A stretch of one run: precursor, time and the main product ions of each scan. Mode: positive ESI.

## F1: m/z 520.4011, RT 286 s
Ion m/z, Relative intensity
109.105, 2
169.125, 3
200.074, 3
203.109, 3
230.210, 10
235.129, 3
245.191, 6
251.128, 2
252.120, 2
255.173, 4
273.188, 70
274.192, 15
291.199, 100
292.202, 13
293.193, 6
313.214, 2
327.167, 2
487.343, 3

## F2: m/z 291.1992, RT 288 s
Ion m/z, Relative intensity
83.088, 3
111.078, 4
166.088, 4
173.135, 3
175.112, 8
207.168, 4
208.178, 3
231.174, 5
245.184, 6
255.171, 6
256.178, 3
273.190, 100
274.145, 5
274.194, 19
275.156, 3
275.194, 17
289.218, 4
291.202, 26

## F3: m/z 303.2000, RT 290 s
Ion m/z, Relative intensity
104.070, 6
125.065, 4
133.093, 5
149.099, 3
168.134, 4
173.093, 3
179.118, 5
189.123, 3
225.187, 4
234.217, 4
240.233, 100
241.237, 27
243.240, 4
249.222, 3
263.037, 4
285.192, 27
301.284, 35
303.200, 9

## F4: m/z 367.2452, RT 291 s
Ion m/z, Relative intensity
111.044, 4
119.090, 4
121.098, 4
143.108, 4
163.146, 3
167.105, 4
191.999, 5
243.099, 4
255.160, 4
266.251, 5
291.191, 4
343.155, 4
349.233, 4
350.271, 6
351.257, 6
365.133, 12
365.224, 9
367.243, 100

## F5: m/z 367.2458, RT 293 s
Ion m/z, Relative intensity
97.064, 8
151.109, 5
163.082, 7
178.127, 7
195.095, 5
235.135, 5
236.137, 6
242.202, 5
247.168, 5
251.132, 5
251.166, 5
266.253, 17
336.087, 8
356.174, 7
365.138, 11
365.197, 9
365.257, 7
367.240, 100

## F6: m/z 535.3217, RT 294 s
Ion m/z, Relative intensity
95.082, 16
125.095, 18
136.084, 17
144.089, 17
173.079, 16
175.103, 18
187.148, 18
227.126, 20
245.123, 17
254.887, 21
277.110, 19
333.212, 16
418.318, 17
449.255, 22
517.325, 21
533.308, 100
533.372, 34
535.320, 73

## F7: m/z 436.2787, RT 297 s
Ion m/z, Relative intensity
85.065, 63
109.100, 100
117.069, 71
139.049, 63
177.092, 52
201.059, 65
206.123, 56
223.211, 55
247.171, 54
263.164, 77
264.165, 53
355.192, 56
419.223, 66
420.215, 54
429.172, 55
434.248, 60
434.311, 60
434.343, 61

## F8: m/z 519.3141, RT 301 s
Ion m/z, Relative intensity
159.073, 22
159.119, 26
163.118, 27
165.088, 21
191.073, 30
209.119, 28
209.152, 20
251.129, 28
257.158, 22
274.169, 21
303.131, 29
316.205, 21
327.189, 22
361.208, 21
403.228, 23
501.319, 33
503.330, 33
517.312, 100

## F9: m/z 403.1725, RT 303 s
Ion m/z, Relative intensity
125.094, 21
127.113, 25
159.122, 38
160.122, 24
177.052, 32
189.113, 17
193.121, 17
219.138, 21
229.136, 21
263.020, 20
269.190, 21
275.175, 17
344.221, 23
355.173, 20
374.183, 30
385.269, 21
387.207, 18
403.172, 100

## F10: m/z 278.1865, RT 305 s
Ion m/z, Relative intensity
83.085, 45
85.105, 72
111.125, 65
112.122, 45
121.104, 47
125.134, 53
135.123, 37
140.116, 52
147.119, 64
151.147, 64
153.167, 40
175.148, 68
186.135, 39
209.051, 47
235.139, 47
245.183, 48
276.206, 37
278.190, 100

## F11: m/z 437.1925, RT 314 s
Ion m/z, Relative intensity
95.086, 6
121.037, 9
158.072, 6
247.172, 6
252.178, 5
313.218, 5
325.173, 5
333.131, 6
334.137, 7
351.148, 7
370.160, 5
374.163, 9
417.276, 10
418.229, 6
420.324, 5
421.269, 6
435.282, 58
437.189, 100

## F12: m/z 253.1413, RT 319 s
Ion m/z, Relative intensity
111.082, 8
153.126, 9
177.130, 8
183.088, 8
192.179, 4
198.786, 3
209.116, 8
218.106, 4
235.074, 8
235.206, 15
237.220, 11
253.144, 100

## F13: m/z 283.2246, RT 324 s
Ion m/z, Relative intensity
122.104, 13
123.041, 11
153.091, 12
157.119, 13
201.155, 13
205.156, 9
209.095, 16
225.227, 17
238.193, 10
239.127, 13
239.166, 15
243.246, 13
246.228, 8
266.182, 15
267.191, 9
269.216, 16
279.172, 9
283.223, 100

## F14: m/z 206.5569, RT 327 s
Ion m/z, Relative intensity
105.033, 100
160.994, 20
163.116, 21
179.008, 21
189.112, 19
197.018, 40

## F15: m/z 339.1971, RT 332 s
Ion m/z, Relative intensity
95.085, 4
109.103, 3
111.077, 4
125.098, 6
139.111, 3
143.103, 3
189.126, 5
199.146, 4
221.121, 4
223.168, 4
227.162, 3
245.190, 3
261.187, 3
275.203, 6
277.141, 3
309.195, 3
337.104, 20
339.196, 100

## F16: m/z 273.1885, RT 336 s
Ion m/z, Relative intensity
83.084, 5
147.113, 2
151.102, 4
178.168, 4
182.164, 3
188.148, 2
189.166, 3
192.174, 4
237.179, 4
239.198, 5
255.177, 4
257.192, 3
273.188, 100

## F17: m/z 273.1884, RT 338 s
Ion m/z, Relative intensity
95.090, 51
109.104, 54
123.114, 51
136.076, 52
147.119, 75
165.163, 73
172.035, 55
181.032, 89
183.119, 79
210.970, 51
212.207, 38
234.195, 42
255.120, 11
255.711, 27
257.213, 100
257.264, 46
257.940, 25

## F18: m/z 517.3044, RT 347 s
Ion m/z, Relative intensity
85.098, 2
89.058, 3
133.086, 13
177.109, 6
195.123, 4
243.235, 5
283.173, 20
284.179, 4
287.257, 6
333.201, 2
437.347, 100
438.350, 31
439.356, 5
455.363, 4
515.261, 2
515.307, 4
517.311, 5

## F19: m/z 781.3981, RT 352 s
Ion m/z, Relative intensity
231.180, 18
251.127, 23
255.143, 17
291.190, 20
319.282, 17
319.947, 17
341.269, 50
399.351, 32
444.215, 21
449.954, 22
487.247, 18
693.997, 55
701.504, 31
702.505, 33
703.518, 17
736.040, 22
767.504, 18
781.406, 100

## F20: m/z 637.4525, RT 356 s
Ion m/z, Relative intensity
99.045, 3
145.099, 3
184.070, 3
189.164, 3
193.121, 4
231.138, 3
273.188, 81
274.193, 8
275.184, 5
275.199, 4
319.230, 100
320.236, 29
321.220, 7
322.227, 3
339.154, 5
341.212, 10
342.213, 3
503.370, 3

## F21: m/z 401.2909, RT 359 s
Ion m/z, Relative intensity
83.048, 3
86.096, 3
163.073, 23
169.084, 3
193.102, 3
193.160, 3
217.141, 3
217.167, 3
230.152, 3
246.985, 3
275.198, 6
296.292, 56
297.296, 28
298.305, 5
383.300, 3
399.320, 16
399.361, 6
401.287, 100

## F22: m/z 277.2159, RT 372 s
Ion m/z, Relative intensity
95.083, 100
99.073, 34
105.072, 33
107.086, 32
119.085, 43
147.079, 32
147.116, 47
165.091, 40
167.115, 44
170.106, 33
187.135, 33
191.181, 35
203.177, 43
205.154, 44
233.212, 43
240.138, 44
242.164, 32
260.200, 39

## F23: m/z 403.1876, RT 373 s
Ion m/z, Relative intensity
105.035, 12
149.133, 5
163.052, 4
163.076, 100
164.077, 4
218.103, 3
221.172, 4
246.095, 3
281.243, 3
287.143, 3
293.211, 5
298.293, 4
329.179, 3
329.226, 5
343.165, 3
385.273, 4
385.302, 3
401.312, 4

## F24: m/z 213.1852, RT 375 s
Ion m/z, Relative intensity
95.084, 37
97.097, 22
111.078, 13
125.095, 19
135.115, 16
139.111, 7
150.067, 25
163.010, 18
173.157, 17
177.163, 46
185.026, 24
195.176, 100
213.189, 79

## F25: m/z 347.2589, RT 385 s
Ion m/z, Relative intensity
127.105, 9
137.005, 9
149.128, 11
157.120, 12
162.135, 10
171.091, 8
189.130, 9
212.096, 11
245.223, 11
286.280, 10
289.173, 15
301.220, 100
302.220, 21
327.263, 9
329.267, 13
345.233, 12
345.274, 11
347.261, 54

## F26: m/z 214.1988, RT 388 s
Ion m/z, Relative intensity
101.094, 35
103.074, 69
107.082, 38
109.096, 35
114.090, 33
123.111, 39
128.104, 100
156.146, 70
158.000, 47
160.123, 46
172.115, 45
186.136, 66
199.186, 63
212.194, 46

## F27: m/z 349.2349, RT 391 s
Ion m/z, Relative intensity
129.060, 2
139.112, 2
151.094, 2
166.095, 3
241.208, 2
251.222, 2
283.127, 3
289.149, 3
295.216, 2
303.223, 3
309.199, 2
315.230, 8
316.238, 4
321.209, 4
347.180, 9
347.212, 22
347.260, 14
349.230, 100

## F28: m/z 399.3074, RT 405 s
Ion m/z, Relative intensity
125.097, 1
133.062, 1
159.125, 1
192.185, 1
193.076, 1
209.123, 2
217.197, 2
247.252, 1
259.242, 1
276.208, 2
296.292, 7
309.279, 11
310.282, 1
311.283, 1
325.246, 1
384.289, 1
397.306, 1
399.308, 100

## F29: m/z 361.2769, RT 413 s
Ion m/z, Relative intensity
117.076, 11
123.121, 8
139.074, 8
151.150, 7
165.132, 11
175.144, 7
186.096, 8
231.204, 8
253.215, 8
271.117, 7
277.216, 9
315.235, 100
316.239, 17
317.233, 12
321.250, 8
343.201, 9
359.299, 9
361.274, 48

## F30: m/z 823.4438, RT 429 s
Ion m/z, Relative intensity
127.113, 2
191.109, 2
209.152, 3
267.156, 2
417.230, 2
485.256, 3
493.335, 3
497.355, 2
703.510, 10
704.498, 5
721.512, 2
722.523, 6
723.510, 6
724.523, 2
743.558, 8
744.552, 3
821.550, 4
823.453, 100

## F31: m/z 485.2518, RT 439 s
Ion m/z, Relative intensity
95.088, 1
109.100, 1
125.131, 1
195.123, 4
196.131, 1
207.213, 1
225.220, 6
226.226, 1
227.197, 1
243.231, 4
261.241, 1
275.080, 1
405.292, 1
405.358, 12
406.363, 3
483.274, 1
483.335, 1
485.252, 100

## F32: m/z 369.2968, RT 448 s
Ion m/z, Relative intensity
95.083, 4
115.076, 6
135.124, 4
147.117, 4
155.102, 4
156.079, 4
191.173, 5
199.095, 4
208.037, 4
229.039, 5
263.232, 5
267.202, 4
305.242, 5
324.332, 4
367.208, 5
367.280, 100
367.334, 19
369.295, 61

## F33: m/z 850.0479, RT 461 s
Ion m/z, Relative intensity
232.920, 3
248.917, 5
317.939, 3
319.934, 4
391.929, 3
436.946, 3
466.359, 3
507.334, 3
543.954, 6
547.219, 3
563.965, 3
675.983, 11
695.983, 3
808.000, 100
809.006, 14
847.482, 4
847.532, 8
850.051, 36

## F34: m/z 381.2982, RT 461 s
Ion m/z, Relative intensity
95.086, 14
112.076, 13
123.041, 13
127.074, 12
151.096, 12
187.026, 17
191.034, 11
245.049, 10
245.226, 14
248.250, 10
263.168, 12
291.258, 12
336.294, 15
341.187, 10
361.303, 12
379.208, 11
379.278, 46
381.299, 100

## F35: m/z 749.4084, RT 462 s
Ion m/z, Relative intensity
87.046, 1
133.086, 1
221.146, 1
391.290, 1
403.299, 1
420.350, 1
423.315, 1
435.271, 1
449.319, 1
629.459, 8
630.454, 3
648.475, 1
669.514, 3
670.524, 2
745.514, 2
746.508, 7
747.502, 4
749.409, 100

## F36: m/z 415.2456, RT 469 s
Ion m/z, Relative intensity
97.066, 26
205.158, 7
223.151, 8
234.220, 7
261.104, 8
267.192, 6
267.271, 6
309.275, 17
311.242, 7
349.162, 6
366.411, 6
367.290, 8
375.267, 6
381.293, 6
395.384, 10
413.209, 7
413.302, 6
415.243, 100

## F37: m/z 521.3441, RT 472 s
Ion m/z, Relative intensity
109.102, 4
121.037, 4
133.086, 4
137.128, 4
149.132, 5
186.153, 5
191.091, 4
193.125, 5
213.222, 4
239.126, 7
270.287, 4
298.346, 5
317.212, 4
441.344, 4
463.358, 5
505.354, 4
519.369, 28
521.345, 100

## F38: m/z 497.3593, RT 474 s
Ion m/z, Relative intensity
95.081, 16
109.104, 15
193.119, 10
205.195, 12
243.231, 45
244.236, 11
255.231, 12
256.233, 15
259.151, 23
297.243, 10
355.273, 10
381.275, 43
382.279, 20
395.291, 13
423.291, 29
424.292, 14
439.320, 21
497.365, 100

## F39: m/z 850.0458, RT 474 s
Ion m/z, Relative intensity
228.922, 8
233.980, 5
283.085, 6
307.189, 5
429.281, 5
437.313, 5
441.251, 21
450.336, 5
451.958, 5
493.293, 6
563.963, 13
583.964, 5
675.976, 8
808.002, 100
809.002, 14
809.052, 5
847.554, 11
850.050, 39

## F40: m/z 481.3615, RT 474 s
Ion m/z, Relative intensity
124.049, 33
149.135, 60
164.158, 45
169.124, 31
175.148, 50
239.128, 51
280.264, 38
312.235, 37
313.182, 46
335.142, 35
397.330, 42
398.328, 37
399.348, 65
426.356, 37
465.395, 32
466.267, 35
479.330, 100
479.375, 41

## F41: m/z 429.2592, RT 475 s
Ion m/z, Relative intensity
156.098, 8
163.112, 11
177.110, 8
183.129, 8
198.137, 10
213.160, 14
215.125, 8
242.216, 9
255.214, 8
297.255, 13
324.324, 12
373.262, 8
393.375, 8
395.369, 9
413.375, 44
427.237, 12
427.350, 9
429.262, 100

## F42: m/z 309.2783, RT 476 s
Ion m/z, Relative intensity
83.087, 49
96.093, 24
97.104, 34
111.121, 39
119.088, 20
125.131, 31
137.134, 24
149.136, 58
153.131, 20
165.127, 29
167.135, 21
179.144, 24
181.193, 23
225.184, 37
253.218, 20
273.259, 100
274.262, 20
291.271, 80

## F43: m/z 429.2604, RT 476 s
Ion m/z, Relative intensity
99.040, 4
123.080, 4
131.083, 4
137.134, 6
177.123, 4
198.103, 4
216.130, 5
217.156, 8
226.161, 4
275.197, 4
295.253, 4
314.272, 4
409.353, 5
411.365, 5
413.377, 16
414.390, 10
427.384, 7
429.261, 100

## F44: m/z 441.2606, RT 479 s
Ion m/z, Relative intensity
93.070, 5
109.059, 4
111.079, 5
123.112, 4
143.101, 5
149.132, 5
181.119, 4
187.142, 5
200.161, 4
213.129, 4
226.071, 5
229.152, 5
231.198, 4
241.176, 5
267.123, 5
423.327, 4
439.344, 7
441.258, 100

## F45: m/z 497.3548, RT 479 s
Ion m/z, Relative intensity
161.129, 25
165.129, 19
179.142, 26
184.098, 17
189.117, 26
215.208, 21
256.269, 24
257.134, 18
299.276, 27
311.259, 20
312.265, 21
386.317, 20
419.370, 69
462.441, 22
494.408, 19
495.280, 18
495.340, 32
497.362, 100

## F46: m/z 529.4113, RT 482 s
Ion m/z, Relative intensity
119.084, 11
121.063, 9
147.115, 10
167.141, 11
172.066, 10
189.167, 15
190.174, 9
239.165, 10
243.233, 12
259.201, 10
273.171, 10
295.147, 9
299.253, 8
313.134, 8
495.392, 9
509.463, 10
526.378, 18
529.414, 100

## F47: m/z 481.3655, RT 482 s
Ion m/z, Relative intensity
99.088, 6
137.096, 10
145.077, 6
151.094, 6
209.118, 8
243.231, 8
254.103, 9
311.257, 6
367.329, 5
419.334, 6
423.276, 6
463.402, 28
464.396, 9
467.434, 9
479.265, 18
479.363, 27
479.516, 6
481.368, 100

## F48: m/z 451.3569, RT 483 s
Ion m/z, Relative intensity
151.146, 32
161.135, 70
173.137, 47
175.151, 60
177.164, 76
179.176, 40
185.136, 35
187.147, 40
201.160, 100
204.175, 30
205.197, 46
227.178, 29
233.148, 31
253.196, 39
261.181, 51
267.209, 42
391.333, 40
433.389, 30

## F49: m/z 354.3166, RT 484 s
Ion m/z, Relative intensity
95.012, 19
95.085, 19
97.064, 18
99.060, 21
111.122, 18
189.009, 16
205.153, 21
206.130, 18
210.159, 18
258.161, 21
295.278, 15
307.264, 15
313.285, 23
331.302, 100
332.299, 27
338.339, 15
352.219, 14
354.313, 65

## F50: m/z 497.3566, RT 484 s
Ion m/z, Relative intensity
119.087, 14
153.132, 19
171.102, 18
205.084, 17
223.141, 18
227.212, 18
251.265, 12
254.252, 15
260.151, 18
326.926, 14
335.303, 16
381.278, 28
419.372, 44
439.327, 35
454.342, 13
479.374, 23
495.360, 37
497.358, 100

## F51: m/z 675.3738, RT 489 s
Ion m/z, Relative intensity
99.079, 1
117.088, 2
239.086, 2
243.117, 1
251.192, 1
264.266, 1
337.105, 1
345.259, 1
361.231, 1
402.301, 1
420.221, 1
555.427, 6
556.429, 3
557.424, 1
595.410, 1
672.464, 1
673.483, 4
675.372, 100

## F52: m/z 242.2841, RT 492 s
Ion m/z, Relative intensity
95.083, 5
191.192, 9
209.186, 6
223.104, 7
223.163, 5
223.208, 8
242.281, 100

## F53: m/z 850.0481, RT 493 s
Ion m/z, Relative intensity
245.932, 5
256.978, 5
277.965, 5
319.933, 7
348.157, 5
359.948, 4
443.277, 7
463.330, 4
563.966, 10
564.962, 8
675.981, 11
731.524, 12
749.526, 12
750.534, 7
808.000, 100
808.993, 19
847.566, 10
850.046, 40

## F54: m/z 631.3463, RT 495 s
Ion m/z, Relative intensity
162.067, 4
173.087, 5
226.057, 6
239.090, 4
267.004, 4
282.056, 7
299.066, 4
321.215, 4
355.072, 9
357.071, 7
371.104, 17
372.099, 5
373.105, 6
511.403, 6
551.444, 10
552.456, 5
629.438, 17
631.349, 100

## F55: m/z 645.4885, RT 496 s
Ion m/z, Relative intensity
121.025, 7
145.047, 8
168.094, 8
170.159, 8
201.168, 8
213.085, 6
235.215, 9
269.192, 8
279.190, 7
279.253, 7
311.253, 6
317.178, 7
470.356, 7
607.489, 7
642.467, 8
643.451, 21
643.528, 11
645.486, 100

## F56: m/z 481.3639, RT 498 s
Ion m/z, Relative intensity
107.084, 32
123.122, 34
125.063, 29
129.125, 31
149.058, 51
183.099, 35
183.174, 39
187.003, 34
191.104, 41
239.230, 52
253.108, 29
255.231, 100
256.233, 39
256.259, 39
270.244, 28
445.291, 34
478.359, 52
479.343, 69

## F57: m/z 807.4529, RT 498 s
Ion m/z, Relative intensity
175.137, 3
190.104, 3
209.118, 3
225.158, 3
228.176, 3
230.152, 3
267.186, 3
351.154, 3
371.251, 3
407.240, 4
473.347, 4
535.305, 3
687.475, 4
687.516, 6
688.516, 3
804.514, 3
805.565, 10
807.452, 100

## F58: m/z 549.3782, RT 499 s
Ion m/z, Relative intensity
99.122, 4
117.092, 4
133.085, 4
199.109, 5
220.945, 5
235.134, 8
239.127, 28
265.180, 5
275.221, 6
281.040, 4
298.354, 4
300.295, 5
311.252, 6
531.400, 5
532.476, 7
547.395, 16
547.468, 12
549.376, 100

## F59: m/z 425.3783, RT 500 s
Ion m/z, Relative intensity
95.088, 18
109.104, 37
111.119, 23
123.082, 18
123.118, 23
159.117, 20
175.148, 20
177.163, 37
185.128, 20
201.163, 24
205.192, 36
231.204, 19
239.241, 20
247.198, 22
259.234, 22
391.277, 17
407.359, 25
425.382, 100

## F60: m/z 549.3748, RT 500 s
Ion m/z, Relative intensity
97.103, 12
107.048, 7
112.118, 8
183.208, 7
191.105, 7
235.104, 8
239.128, 21
251.126, 7
266.287, 8
281.253, 12
282.244, 6
283.260, 12
329.261, 9
433.224, 6
533.420, 8
547.401, 15
547.473, 8
549.378, 100

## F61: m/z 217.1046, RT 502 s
Ion m/z, Relative intensity
132.093, 5
163.144, 14
175.081, 11
190.044, 15
200.087, 4
217.107, 100

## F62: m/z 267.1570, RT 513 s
Ion m/z, Relative intensity
158.009, 3
179.096, 6
189.129, 8
213.162, 5
232.142, 11
248.173, 8
248.204, 6
267.155, 100

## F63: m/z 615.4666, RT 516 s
Ion m/z, Relative intensity
233.168, 8
249.141, 9
256.165, 7
259.173, 10
261.209, 7
273.192, 33
274.195, 7
281.237, 9
287.203, 73
288.214, 10
299.365, 8
311.255, 44
325.267, 12
347.223, 7
359.149, 8
597.458, 100
598.456, 45
613.439, 14

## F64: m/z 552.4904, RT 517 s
Ion m/z, Relative intensity
180.116, 26
181.122, 22
182.113, 21
207.090, 24
229.223, 25
247.233, 20
269.268, 31
280.259, 21
295.197, 31
299.262, 75
300.258, 21
311.253, 48
314.266, 37
549.373, 20
549.423, 56
550.416, 22
550.629, 92
552.496, 100

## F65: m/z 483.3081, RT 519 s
Ion m/z, Relative intensity
135.074, 10
135.118, 8
167.104, 9
175.110, 9
191.178, 11
193.080, 8
226.150, 10
229.140, 7
233.079, 8
239.092, 11
326.308, 8
363.176, 12
424.196, 8
472.343, 8
480.500, 8
481.356, 10
481.402, 8
483.305, 100

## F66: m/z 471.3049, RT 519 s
Ion m/z, Relative intensity
97.099, 6
137.052, 5
161.135, 6
184.171, 5
187.132, 6
191.173, 5
197.076, 5
243.158, 5
265.171, 5
269.283, 5
270.234, 5
321.161, 6
415.796, 5
451.387, 6
468.408, 5
468.489, 5
469.391, 14
471.307, 100

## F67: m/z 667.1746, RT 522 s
Ion m/z, Relative intensity
118.084, 14
220.142, 17
221.079, 21
225.045, 15
239.094, 37
265.248, 16
285.000, 17
299.063, 14
311.296, 21
355.067, 18
359.026, 30
360.027, 13
411.178, 14
419.007, 14
429.090, 100
430.095, 35
431.082, 19
665.530, 53

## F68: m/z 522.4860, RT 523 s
Ion m/z, Relative intensity
143.113, 27
163.069, 22
163.107, 25
201.154, 21
207.211, 21
211.208, 20
221.188, 28
239.129, 26
251.246, 20
280.265, 65
281.268, 27
284.257, 20
294.285, 23
295.260, 20
504.486, 20
520.383, 21
520.444, 26
522.493, 100

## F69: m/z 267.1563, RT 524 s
Ion m/z, Relative intensity
109.104, 12
133.098, 5
135.119, 9
210.126, 6
225.130, 6
248.150, 10
251.192, 6
267.155, 100

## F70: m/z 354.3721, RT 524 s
Ion m/z, Relative intensity
109.098, 7
113.064, 6
280.883, 4
283.176, 6
284.290, 17
285.296, 3
293.141, 6
293.286, 4
308.283, 6
312.309, 5
313.306, 5
314.323, 6
317.224, 5
335.257, 4
337.246, 6
354.377, 100

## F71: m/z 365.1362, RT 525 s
Ion m/z, Relative intensity
87.043, 11
98.985, 10
125.096, 9
137.130, 9
175.133, 9
195.122, 10
197.152, 10
205.122, 8
265.217, 8
273.148, 7
283.198, 8
293.131, 7
321.309, 10
347.198, 8
347.341, 7
349.284, 7
363.298, 8
365.139, 100

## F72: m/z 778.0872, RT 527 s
Ion m/z, Relative intensity
115.077, 5
148.986, 4
175.131, 14
186.118, 6
243.944, 4
269.249, 4
297.928, 7
317.939, 7
337.955, 5
409.753, 4
449.953, 9
561.968, 16
581.985, 4
693.997, 100
694.989, 15
736.040, 22
775.557, 6
778.085, 23

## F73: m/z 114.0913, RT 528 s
Ion m/z, Relative intensity
114.091, 100

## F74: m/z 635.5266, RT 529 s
Ion m/z, Relative intensity
101.060, 5
113.075, 6
125.070, 5
130.096, 7
157.082, 5
202.155, 6
215.171, 5
231.119, 6
259.163, 5
282.258, 6
351.289, 8
431.341, 5
556.519, 6
575.454, 7
619.450, 6
633.459, 7
633.525, 5
635.525, 100

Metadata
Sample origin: Homo sapiens
Instrument: maXis
Preparation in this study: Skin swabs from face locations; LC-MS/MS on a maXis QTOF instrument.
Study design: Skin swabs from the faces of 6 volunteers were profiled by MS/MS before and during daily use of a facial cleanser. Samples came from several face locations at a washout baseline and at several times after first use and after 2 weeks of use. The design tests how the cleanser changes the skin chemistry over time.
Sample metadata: time: day 1, 4 hours after first use; treatment: Colgate facial cleanser; material: facial skin swab
Data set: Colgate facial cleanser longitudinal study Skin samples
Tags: Facial cleanser, skin, temporal
